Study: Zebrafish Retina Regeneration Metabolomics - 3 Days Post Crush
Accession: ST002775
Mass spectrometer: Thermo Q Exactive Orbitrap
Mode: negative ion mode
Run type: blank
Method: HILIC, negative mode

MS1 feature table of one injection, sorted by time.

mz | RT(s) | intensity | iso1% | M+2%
366.887 | 454 | 1.3e5 | - | -
333.859 | 454 | 5.9e4 | - | -
275.880 | 454 | 5.6e4 | - | -
167.065 | 454 | 4.2e4 | - | -
310.912 | 454 | 3.9e4 | - | -
251.149 | 454 | 2.7e4 | - | -
347.879 | 454 | 2.3e4 | - | -
98.955 | 455 | 2.2e5 | - | -
270.926 | 455 | 2.0e5 | - | -
214.859 | 455 | 1.5e5 | - | -
196.904 | 455 | 1.5e5 | - | -
238.901 | 455 | 1.4e5 | - | -
282.949 | 455 | 1.2e5 | - | -
252.925 | 455 | 1.2e5 | - | -
260.874 | 455 | 1.0e5 | - | -
351.869 | 455 | 9.9e4 | - | -
255.881 | 455 | 9.3e4 | - | -
134.894 | 455 | 8.1e4 | - | -
132.953 | 455 | 7.5e4 | - | -
218.852 | 455 | 7.4e4 | - | -
212.901 | 455 | 6.2e4 | - | -
213.899 | 455 | 5.9e4 | - | -
318.849 | 455 | 5.8e4 | - | -
78.958 | 455 | 5.7e4 | - | -
234.914 | 455 | 5.5e4 | - | -
429.846 | 455 | 5.5e4 | - | -
274.891 | 455 | 4.8e4 | - | -
176.895 | 455 | 4.0e4 | - | -
316.848 | 455 | 3.8e4 | - | -
183.934 | 455 | 3.5e4 | - | -
116.941 | 455 | 3.0e4 | - | -
293.950 | 455 | 2.9e4 | - | -
157.051 | 455 | 2.9e4 | - | -
158.090 | 455 | 2.8e4 | - | -
424.857 | 455 | 2.4e4 | - | -
161.108 | 455 | 2.3e4 | - | -
287.912 | 456 | 2.0e5 | 16 | 45
99.925 | 456 | 1.4e5 | - | -
211.931 | 456 | 1.2e5 | - | -
233.929 | 456 | 3.6e4 | - | -
